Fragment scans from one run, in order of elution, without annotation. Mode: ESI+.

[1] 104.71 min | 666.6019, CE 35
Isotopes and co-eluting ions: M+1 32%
336.203:7,
465.530:11,
607.307:9,
609.462:5,
648.722:100,
649.732:72,
651.564:4,
666.596:5

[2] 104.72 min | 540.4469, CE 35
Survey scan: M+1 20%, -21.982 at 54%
327.217:9,
522.260:18,
523.300:100

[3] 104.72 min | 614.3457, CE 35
307.347:25,
323.274:14,
334.766:12,
367.390:13,
425.274:17,
429.304:18,
497.593:16,
509.448:16,
525.735:16,
539.502:19,
550.281:18,
553.443:23,
554.447:14,
555.482:16,
564.560:22,
567.678:85,
568.565:64,
569.364:17,
582.867:14,
595.435:68,
596.396:100,
597.351:30

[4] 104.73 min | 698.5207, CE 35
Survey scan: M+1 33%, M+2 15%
238.180:11,
311.696:29,
329.127:12,
377.459:15,
389.846:13,
419.302:22,
509.752:38,
515.151:13,
526.633:19,
539.794:21,
569.478:24,
582.424:33,
610.490:28,
623.679:16,
639.782:37,
640.652:38,
653.535:24,
655.303:14,
670.206:13,
679.765:100,
680.635:42,
681.530:20

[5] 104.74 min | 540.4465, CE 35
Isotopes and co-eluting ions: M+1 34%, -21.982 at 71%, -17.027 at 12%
328.969:5,
491.317:4,
523.245:100

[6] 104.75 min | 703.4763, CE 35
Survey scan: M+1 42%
405.300:35,
531.448:100,
685.637:5

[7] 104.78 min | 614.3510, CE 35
267.162:13,
307.360:20,
335.321:12,
383.247:14,
400.889:16,
409.045:14,
413.428:11,
425.353:14,
467.064:16,
483.402:12,
539.488:15,
549.940:14,
553.623:17,
555.333:31,
564.300:20,
567.666:78,
568.566:33,
577.589:12,
579.487:15,
595.532:100,
596.372:79,
597.400:16

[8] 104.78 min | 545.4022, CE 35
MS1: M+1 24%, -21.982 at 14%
195.088:11,
281.148:13,
296.285:75,
298.898:9,
327.350:9,
349.232:9,
385.180:10,
401.289:9,
445.341:13,
457.379:11,
471.405:19,
485.465:18,
487.461:65,
495.455:14,
499.016:18,
501.549:18,
503.555:10,
511.081:16,
513.032:17,
526.365:26,
527.382:100,
528.537:16

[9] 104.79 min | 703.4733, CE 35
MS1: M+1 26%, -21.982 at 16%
405.382:28,
531.545:100,
685.619:7

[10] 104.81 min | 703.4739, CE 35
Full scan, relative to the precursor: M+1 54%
405.368:35,
531.547:100,
685.453:6

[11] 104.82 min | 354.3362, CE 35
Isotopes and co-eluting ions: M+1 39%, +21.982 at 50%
111.045:5,
211.173:6,
239.178:5,
241.173:5,
253.182:4,
267.052:7,
301.282:11,
319.299:62,
336.318:45,
337.246:100

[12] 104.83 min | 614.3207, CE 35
307.348:36,
351.366:27,
367.244:17,
369.218:17,
385.140:15,
397.363:19,
411.271:15,
415.351:18,
441.391:33,
469.246:17,
483.545:18,
509.342:25,
553.481:35,
555.554:38,
564.344:21,
567.484:79,
568.440:47,
577.528:24,
582.075:15,
595.511:100,
596.513:72,
597.247:41

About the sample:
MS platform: LTQ-FT (Thermo Fisher Scientific)
This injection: blank or medium control
Project: LC-MS analysis of parsley
